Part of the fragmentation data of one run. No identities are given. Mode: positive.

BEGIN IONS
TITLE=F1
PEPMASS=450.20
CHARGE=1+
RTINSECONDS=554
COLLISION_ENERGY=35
324.88 100
270.83 40
253.00 14
217.04 5
162.82 5
234.98 4
288.89 3
160.91 3
252.30 2
END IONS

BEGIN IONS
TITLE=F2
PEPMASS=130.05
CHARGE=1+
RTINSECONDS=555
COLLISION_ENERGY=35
129.85 100
83.89 37
101.97 1
111.91 1
END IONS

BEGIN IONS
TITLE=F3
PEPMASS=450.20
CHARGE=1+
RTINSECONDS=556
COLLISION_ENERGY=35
324.88 100
270.88 39
253.03 15
162.94 4
235.12 4
270.18 4
216.94 3
252.41 3
288.96 2
288.07 2
END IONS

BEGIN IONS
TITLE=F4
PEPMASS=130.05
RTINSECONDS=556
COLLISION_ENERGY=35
129.86 100
83.82 36
101.79 1
111.87 1
END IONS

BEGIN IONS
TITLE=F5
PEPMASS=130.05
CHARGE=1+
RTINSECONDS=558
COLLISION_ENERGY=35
129.88 100
83.84 36
101.81 1
111.97 1
END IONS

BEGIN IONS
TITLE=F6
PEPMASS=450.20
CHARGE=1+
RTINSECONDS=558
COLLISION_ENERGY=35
324.84 100
270.98 30
252.89 16
270.34 11
162.78 5
235.05 4
217.03 3
432.15 3
288.86 3
288.05 3
END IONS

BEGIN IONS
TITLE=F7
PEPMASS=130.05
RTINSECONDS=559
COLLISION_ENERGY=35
129.86 100
83.79 38
101.95 1
111.95 1
END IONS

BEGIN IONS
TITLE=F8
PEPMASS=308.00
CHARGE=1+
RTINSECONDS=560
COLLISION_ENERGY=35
279.89 100
307.99 89
243.95 55
290.11 45
265.80 43
291.08 33
201.87 17
245.01 7
209.01 5
113.93 5
END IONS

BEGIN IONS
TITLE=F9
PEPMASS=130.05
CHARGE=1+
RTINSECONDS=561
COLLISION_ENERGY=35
129.84 100
83.80 38
101.84 1
111.90 1
END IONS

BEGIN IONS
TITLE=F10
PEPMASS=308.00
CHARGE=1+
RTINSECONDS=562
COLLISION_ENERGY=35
279.93 100
308.02 86
243.94 54
265.91 47
290.01 41
291.07 26
201.89 15
245.07 9
209.00 6
208.01 6
END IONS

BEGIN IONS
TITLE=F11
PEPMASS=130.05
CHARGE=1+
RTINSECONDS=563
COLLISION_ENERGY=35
129.87 100
83.83 36
111.89 1
101.89 1
END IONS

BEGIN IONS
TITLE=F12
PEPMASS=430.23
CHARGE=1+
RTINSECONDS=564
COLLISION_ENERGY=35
250.90 100
324.84 40
250.29 20
162.89 19
144.86 15
412.70 10
126.97 2
END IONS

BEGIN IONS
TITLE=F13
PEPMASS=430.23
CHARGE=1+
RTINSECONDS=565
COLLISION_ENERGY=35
250.74 100
324.88 35
162.90 17
144.88 13
412.71 8
END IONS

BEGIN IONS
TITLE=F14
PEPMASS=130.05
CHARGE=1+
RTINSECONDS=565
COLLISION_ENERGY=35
129.85 100
83.82 38
101.89 1
111.90 1
END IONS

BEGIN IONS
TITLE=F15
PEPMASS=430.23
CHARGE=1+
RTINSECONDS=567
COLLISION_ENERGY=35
251.01 100
324.93 41
250.39 25
162.97 19
144.85 16
412.80 7
126.92 3
END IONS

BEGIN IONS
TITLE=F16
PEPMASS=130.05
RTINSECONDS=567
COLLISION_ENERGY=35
129.83 100
83.78 36
101.79 1
111.87 1
END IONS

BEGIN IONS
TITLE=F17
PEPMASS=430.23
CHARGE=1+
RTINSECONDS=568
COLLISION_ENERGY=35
250.85 100
324.85 37
162.89 15
144.97 15
250.23 12
412.71 9
126.98 3
END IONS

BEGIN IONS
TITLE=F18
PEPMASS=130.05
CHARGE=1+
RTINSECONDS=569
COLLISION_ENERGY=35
129.84 100
83.82 38
111.90 1
101.90 1
END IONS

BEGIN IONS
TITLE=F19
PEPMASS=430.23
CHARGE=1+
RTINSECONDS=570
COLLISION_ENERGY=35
250.79 100
324.87 30
162.84 18
144.86 13
412.80 7
412.15 3
126.90 2
END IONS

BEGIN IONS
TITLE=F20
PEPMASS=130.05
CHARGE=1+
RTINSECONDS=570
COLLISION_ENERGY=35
129.81 100
83.88 36
101.92 1
111.96 1
END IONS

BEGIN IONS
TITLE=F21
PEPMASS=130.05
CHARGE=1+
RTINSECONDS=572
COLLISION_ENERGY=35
129.86 100
83.79 35
101.84 1
112.00 1
END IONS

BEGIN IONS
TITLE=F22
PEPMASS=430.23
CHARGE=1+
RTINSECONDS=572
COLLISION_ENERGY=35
251.04 100
250.44 48
324.87 47
162.94 26
144.90 15
412.28 9
412.98 9
126.97 3
END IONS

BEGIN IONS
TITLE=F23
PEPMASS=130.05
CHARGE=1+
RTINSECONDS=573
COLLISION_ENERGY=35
129.87 100
83.81 36
101.87 1
111.88 1
END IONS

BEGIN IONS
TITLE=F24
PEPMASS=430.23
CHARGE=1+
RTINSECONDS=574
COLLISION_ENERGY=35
250.78 100
324.94 34
162.81 20
412.76 13
144.83 8
126.86 2
END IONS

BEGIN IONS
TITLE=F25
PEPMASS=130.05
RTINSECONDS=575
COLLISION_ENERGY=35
129.86 100
83.82 36
101.90 1
111.94 1
END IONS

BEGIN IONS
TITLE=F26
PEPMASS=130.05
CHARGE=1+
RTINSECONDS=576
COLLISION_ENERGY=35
129.83 100
83.78 35
112.02 1
END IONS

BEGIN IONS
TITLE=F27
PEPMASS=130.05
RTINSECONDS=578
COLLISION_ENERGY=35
129.86 100
83.84 37
101.85 1
111.87 1
END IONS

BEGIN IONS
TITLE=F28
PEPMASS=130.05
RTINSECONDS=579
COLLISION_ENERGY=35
129.84 100
83.79 38
101.93 1
END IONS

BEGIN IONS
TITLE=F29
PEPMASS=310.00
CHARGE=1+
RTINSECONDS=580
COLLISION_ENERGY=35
281.83 100
309.90 80
267.85 42
245.94 41
243.91 15
291.99 15
203.78 11
113.87 8
247.04 6
129.93 5
END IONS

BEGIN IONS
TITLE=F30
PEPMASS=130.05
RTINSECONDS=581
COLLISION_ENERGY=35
129.89 100
83.78 38
101.90 1
111.87 1
END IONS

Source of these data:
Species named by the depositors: Solanum lycopersicum
Mass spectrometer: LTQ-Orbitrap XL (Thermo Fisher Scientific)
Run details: dev stage: stage 4 fruit; organism: Solanum lycopersicum; isolate: KTP001; tissue: fruit
Study: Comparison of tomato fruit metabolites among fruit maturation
